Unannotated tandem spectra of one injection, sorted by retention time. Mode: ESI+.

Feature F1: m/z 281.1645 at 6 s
121.0267;4
149.0225;60
150.0257;74
151.0273;100
205.0850;4
206.0909;8
207.0897;17
281.1632;28

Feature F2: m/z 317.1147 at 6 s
88.1133;3
98.9754;4
154.9339;2
254.8676;2
256.8832;2
256.9635;50
257.0817;2
257.2446;2
258.2439;2
282.2574;5
298.9011;2
300.1493;3
300.1676;2
300.2704;2
317.1147;100

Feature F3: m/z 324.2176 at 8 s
149.0207;100
205.0826;44
279.0886;8
279.1554;93

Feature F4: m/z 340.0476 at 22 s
71.0373;11
73.0335;6
88.0627;12
90.0595;6
105.0892;3
177.0404;35
179.0372;100
181.0343;34
196.0638;5
232.0406;8
234.0375;6
285.0435;10
287.0389;18
323.2030;4
340.0440;9

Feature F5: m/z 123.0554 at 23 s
53.0415;6
78.0353;9
78.9540;3
80.0483;26
80.9527;2
81.0298;2
82.0245;1
96.0436;2
104.9932;14
105.0430;2
106.0327;3
108.0697;3
123.0521;100

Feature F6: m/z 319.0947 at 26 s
94.9293;3
122.9247;3
136.9396;52
138.9379;74
218.9418;23
220.9012;4
220.9412;40
234.9179;8
236.9158;26
274.9113;4
319.0964;100

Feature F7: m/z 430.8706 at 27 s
136.9398;80
234.9170;100
332.8948;90
430.8709;25

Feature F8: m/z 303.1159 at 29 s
78.9571;1
94.9298;4
122.9251;3
136.9404;11
138.9372;14
160.8954;1
176.9314;1
202.9766;1
204.9233;2
204.9784;1
218.9449;4
220.9036;2
220.9423;7
221.0204;1
221.0338;2
234.9224;2
258.9327;7
267.2008;1
268.1516;1
268.1932;1
286.1979;1
303.1123;100

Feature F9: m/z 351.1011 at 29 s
94.9261;1
104.9900;2
112.8955;6
124.9220;1
136.9442;2
186.9903;1
187.0047;1
252.8450;2
252.9169;6
253.1324;3
268.8408;2
268.9985;2
269.1093;1
288.9048;2
291.1558;1
351.1004;100

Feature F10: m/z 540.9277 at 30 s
112.8952;13
136.9381;14
136.9745;19
176.8694;9
180.9652;17
234.9119;7
261.1079;100
262.1123;34
263.1159;20
276.8986;8
277.0827;95
278.9569;19
294.9326;24
303.0405;11
303.0894;12
303.1196;27
360.9417;23
376.9328;39
480.8346;17
480.9838;10
496.9313;10
540.9305;50

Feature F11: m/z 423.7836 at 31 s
239.1471;27
261.1157;28
361.9104;33
363.0551;33
364.0724;100

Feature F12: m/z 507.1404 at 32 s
409.1605;4
425.1360;100
507.1384;11

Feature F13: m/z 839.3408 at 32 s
425.1361;43
453.1667;100
839.3387;15

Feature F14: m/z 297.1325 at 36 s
105.0719;14
122.0383;3
129.0580;4
133.0640;100
147.0635;4
149.0225;61
150.0257;50
205.0813;5
206.0898;14
279.1259;10
279.1534;6
279.1822;4
279.2322;11
280.1617;23
297.1329;71

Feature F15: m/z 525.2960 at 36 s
111.0917;100
261.1135;6
415.2136;3
425.1464;5
427.1340;5
525.2988;98

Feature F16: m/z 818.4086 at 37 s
119.0856;9
281.1386;5
387.1800;28
404.2064;18
415.2117;100
432.2380;58
818.4106;40

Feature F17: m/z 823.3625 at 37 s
409.1607;24
437.1935;100
823.3650;45

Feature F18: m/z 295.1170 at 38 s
79.0543;4
97.0300;5
105.0671;8
119.0838;4
127.0418;4
133.0652;100
135.0833;4
137.0928;3
145.0484;8
149.0200;16
151.0742;9
161.1328;5
179.1385;3
231.2144;7
235.1716;5
247.1065;8
249.2216;5
277.1100;8
277.2142;48
277.2318;11
278.1817;6
295.1198;90

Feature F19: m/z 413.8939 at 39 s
88.1139;81
119.0862;71
120.0880;12
133.0625;100
134.0657;25
354.9299;41

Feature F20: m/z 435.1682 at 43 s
119.0851;25
120.0888;22
121.0920;6
135.0798;9
136.0833;8
137.0860;4
229.0020;6
283.1430;4
284.1465;4
417.2173;12
418.2200;100
435.1696;18

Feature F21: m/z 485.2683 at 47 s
71.0620;31
119.0851;2
283.1758;1
417.2084;1
425.1284;2
453.1573;2
468.3574;2
483.7589;1
485.2656;100

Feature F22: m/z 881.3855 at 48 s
453.1671;24
467.1824;100
881.3816;35

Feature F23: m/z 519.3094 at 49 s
416.2124;9
437.1942;100
459.1777;18
502.2874;6

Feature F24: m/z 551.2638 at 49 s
59.0640;5
136.9414;1
137.0711;2
437.1949;1
438.1951;1
453.1681;31
491.1220;12
513.1749;1
551.2607;100

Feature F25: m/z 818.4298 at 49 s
119.0849;4
331.1309;11
387.1897;100
404.2200;32
415.2119;44
432.2373;16
633.5839;7
801.3922;3
818.4241;51

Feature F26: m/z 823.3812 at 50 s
409.1732;26
437.1931;100
823.3791;68

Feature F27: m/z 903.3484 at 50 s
453.1594;37
489.1344;100
489.2108;5
867.3618;77

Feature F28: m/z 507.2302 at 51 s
111.0903;14
139.1246;4
175.0100;3
275.0667;3
321.0306;4
331.1291;11
339.0353;4
377.0927;13
387.1856;12
395.1007;19
433.1584;10
447.1982;4
451.1624;100
507.2250;22

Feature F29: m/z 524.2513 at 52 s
331.1312;10
377.0913;4
387.1928;7
395.1008;16
433.1546;7
451.1642;100
507.2263;8
524.2548;23

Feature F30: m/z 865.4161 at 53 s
437.1931;33
451.1553;14
451.2088;100
453.1651;31
865.4106;54

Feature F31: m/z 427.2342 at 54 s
59.0625;18
119.0854;4
119.0992;1
133.0616;1
133.0845;2
176.1560;1
284.1786;1
363.2376;1
367.1539;2
373.3037;1
409.3158;1
410.1663;1
410.2206;1
410.3199;4
427.2367;100

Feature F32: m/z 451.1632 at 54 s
117.0094;1
119.0864;2
120.0881;1
147.0199;1
165.0292;3
175.0172;5
227.0415;2
241.0592;1
275.0678;2
313.1208;2
321.0328;2
331.1303;20
339.0305;2
377.0905;7
387.1930;8
391.1565;2
395.1026;21
433.1478;6
433.1765;4
434.1738;6
434.1924;3
451.1623;100

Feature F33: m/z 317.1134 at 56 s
67.0537;1
83.0864;1
95.0864;1
109.0997;1
110.1024;1
150.1338;1
162.1326;2
164.1519;2
236.2443;3
254.2596;1
256.9664;7
257.1885;3
257.2009;1
257.2663;2
264.2412;5
268.1981;1
281.2480;7
282.2501;34
299.2569;4
300.2171;1
300.2610;19
317.1140;100

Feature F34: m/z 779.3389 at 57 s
365.1361;78
437.1934;100
779.3438;34

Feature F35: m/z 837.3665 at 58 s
416.2136;4
421.1667;4
421.2071;4
422.2032;10
423.1584;65
423.2128;6
423.3363;5
437.1917;14
438.1971;14
439.1888;6
453.1659;100
495.2131;58
837.3599;41

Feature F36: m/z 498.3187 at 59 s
100.1104;2
101.1117;1
102.1276;34
133.0601;2
133.0841;1
195.0393;2
230.2410;2
283.1591;2
283.1758;5
309.3011;1
337.2177;2
372.9752;4
378.1306;2
437.1983;2
438.1971;12
438.2729;1
463.3670;5
481.1743;2
481.1838;2
481.3340;4
481.3692;7
498.3201;100

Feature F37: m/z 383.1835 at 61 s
59.0628;4
81.0704;4
133.0632;8
147.0847;4
149.1296;4
159.1194;4
231.0966;7
233.1233;9
249.1095;7
278.9994;3
301.1415;100
323.1623;3
347.3038;8
365.2543;4
365.2776;4
366.2947;9
383.1848;9

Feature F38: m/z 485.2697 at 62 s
59.0628;40
71.0622;40
88.1127;100
89.1147;26
133.0836;16
173.0753;6
327.2010;10
365.1315;9
365.1679;12
397.2131;9
425.1755;13
468.3488;20
468.3724;37

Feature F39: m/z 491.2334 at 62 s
59.0618;11
85.0288;1
283.0945;1
371.2331;1
375.1457;1
409.1622;1
414.2070;1
428.8665;1
430.9501;1
431.1380;1
432.2050;2
435.1752;1
491.2318;100

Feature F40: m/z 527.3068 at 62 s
59.0617;4
59.0729;1
71.0595;6
111.0956;2
134.0656;1
215.1236;1
337.2563;2
338.2690;2
366.1558;5
407.1836;3
424.1764;2
426.1976;2
454.1841;3
464.9033;2
465.1513;2
467.1397;2
467.1610;3
467.2068;7
471.1346;9
474.2683;2
510.2827;9
527.3126;100

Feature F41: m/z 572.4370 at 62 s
89.0594;2
133.0848;3
177.1131;2
185.1922;1
221.1323;2
229.2172;1
230.2481;6
327.2014;1
371.2313;2
415.2550;11
449.1547;1
453.1607;1
490.2894;1
511.3833;1
513.1769;1
555.4042;10
572.4354;100

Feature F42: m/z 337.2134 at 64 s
59.0624;78
119.0852;3
133.0637;10
157.0994;4
159.1170;4
187.1130;3
216.9466;5
279.0959;6
337.2132;100

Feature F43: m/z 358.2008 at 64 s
59.0621;4
88.1135;2
91.0539;5
149.0229;14
173.1289;4
205.0853;7
229.0392;2
229.0500;2
239.0700;2
253.1393;2
256.9663;18
305.2967;2
309.1957;2
309.2136;2
309.2454;4
313.1462;33
323.2606;5
341.0948;49
341.1963;3
341.2214;5
341.3131;3
358.2038;100

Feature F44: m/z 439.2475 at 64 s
83.0503;3
88.1092;4
91.0629;4
111.0478;9
119.0858;100
129.0530;4
133.0636;11
171.0990;4
177.0879;3
261.1089;61
263.1243;5
305.1200;4
305.1817;6
378.9045;4
378.9581;3
379.1400;4
379.2191;3
421.3340;5
439.2483;91

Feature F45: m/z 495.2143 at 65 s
88.1153;1
104.1066;1
184.0692;11
185.0711;2
185.0845;1
216.9436;1
374.9531;1
435.1651;5
437.1723;1
437.1935;2
437.2080;1
450.8301;1
450.9005;1
477.2268;1
477.2484;1
477.3394;1
495.2159;100

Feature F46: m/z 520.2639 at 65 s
438.1999;3
503.2329;100

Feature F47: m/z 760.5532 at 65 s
184.0730;8
304.2997;100
743.4395;5

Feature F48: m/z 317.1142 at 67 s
81.0720;2
95.0867;2
109.0994;3
138.1368;3
155.1431;2
162.1345;2
176.1543;2
213.2402;3
236.2527;2
246.2310;9
254.2586;5
256.9621;13
263.2449;2
264.2438;13
281.2573;3
282.2505;67
299.1935;3
299.2637;5
300.2620;32
317.1170;100

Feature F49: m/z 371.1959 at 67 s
59.0635;86
129.0517;4
133.1019;3
157.1008;4
166.9523;3
185.1329;11
203.1448;4
221.1493;3
268.2591;11
268.2783;4
268.9809;5
353.2114;8
371.2003;100

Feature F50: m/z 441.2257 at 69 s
59.0628;36
89.0583;9
119.0843;100
133.0831;16
134.0876;11
149.0968;7
174.1288;5
283.1807;13
284.1791;28
298.9513;6
380.9485;18
396.9672;19
423.2760;12
423.3166;23
424.3263;8
424.3428;29

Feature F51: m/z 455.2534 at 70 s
59.0632;40
119.0851;1
314.2404;5
395.1594;2
395.1950;1
455.2563;100

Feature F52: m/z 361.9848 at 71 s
59.9935;3
88.0218;12
116.0533;31
117.0575;1
118.0505;4
213.9622;1
214.9624;1
327.2549;2
361.9840;100

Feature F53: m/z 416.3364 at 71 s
85.0293;4
107.0842;1
119.0846;16
120.0881;9
133.0628;1
134.0671;1
135.0820;2
136.0846;2
145.0503;1
199.0717;1
265.1342;1
296.1248;1
299.1620;2
312.9821;2
313.9805;2
343.1335;1
349.2716;1
381.3022;1
399.1957;2
399.2169;2
399.2480;9
416.3358;100

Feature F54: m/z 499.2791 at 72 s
59.0628;10
101.1080;6
102.1305;2
103.0877;3
290.8200;4
365.2100;1
373.9686;1
439.0707;2
439.1638;3
482.3719;9
499.2744;100

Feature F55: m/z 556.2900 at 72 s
102.1326;4
142.0235;4
157.0486;5
171.0992;4
228.1309;5
257.1365;36
266.1545;5
268.1285;4
273.1331;15
285.0623;5
336.1569;5
354.1258;6
371.2270;16
380.1460;21
396.1213;4
397.1501;10
398.1570;20
414.1570;4
415.2570;4
496.1775;9
522.2853;20
556.2897;100

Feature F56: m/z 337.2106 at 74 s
59.0627;100
133.0643;6
159.1113;4
187.1111;5
216.9483;4
279.0891;10
319.2608;3
337.2144;81

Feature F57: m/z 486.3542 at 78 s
59.0644;4
71.0624;5
83.0876;1
88.1133;32
89.0570;1
119.0850;4
133.0625;3
289.2592;3
299.1689;2
335.1979;2
399.2438;3
425.8838;2
427.2208;22
469.3548;13
486.3554;100

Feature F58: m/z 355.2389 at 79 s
59.0616;47
119.0790;1
133.0654;5
149.0203;8
165.0948;3
221.1147;3
234.9191;13
242.1143;2
254.1570;2
279.1463;3
281.2029;2
295.2008;3
295.2253;3
299.1403;12
338.3387;2
355.2375;100

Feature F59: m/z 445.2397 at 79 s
59.0620;23
88.1091;2
119.0882;2
147.0715;2
203.0934;1
280.9260;3
301.1365;2
316.1770;8
322.8905;2
363.1798;4
363.2128;5
385.1786;1
428.2145;1
428.2867;3
428.3176;8
445.2414;100

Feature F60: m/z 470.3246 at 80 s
88.1104;5
327.2470;4
410.1706;6
411.2498;100
470.3231;78

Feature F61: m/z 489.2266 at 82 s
59.0623;21
105.0713;3
119.0837;5
120.0875;3
129.0526;1
133.0665;4
135.0806;2
136.0827;1
249.1120;6
250.1143;4
281.1324;2
309.1647;1
310.1770;1
375.1019;3
392.3405;4
416.2139;8
429.1081;1
429.2631;1
431.1687;4
471.2706;1
472.2794;14
489.2249;100

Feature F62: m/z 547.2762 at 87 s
59.0627;8
89.0604;5
119.0867;9
133.0860;7
165.0899;5
177.1116;4
178.1132;4
184.0734;8
209.1169;3
247.2043;7
248.2118;4
291.2356;8
292.2320;10
336.2619;4
383.1448;8
403.2293;6
404.2261;4
404.2425;9
529.3753;5
530.3756;95
547.2780;100

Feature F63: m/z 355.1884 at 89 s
59.0627;12
104.9897;3
119.0856;16
133.0655;6
135.0789;6
149.0248;8
149.1259;4
159.1138;42
188.1144;7
205.1258;24
221.1144;16
221.1248;7
273.1819;100
279.1750;5
291.1978;7
291.2332;8
295.1902;4
338.2391;11
338.2715;4

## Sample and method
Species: Mus musculus
This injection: treatment: control diet; time: 16 weeks of age; strain: C57BL/6; material: sciatic nerve
Title: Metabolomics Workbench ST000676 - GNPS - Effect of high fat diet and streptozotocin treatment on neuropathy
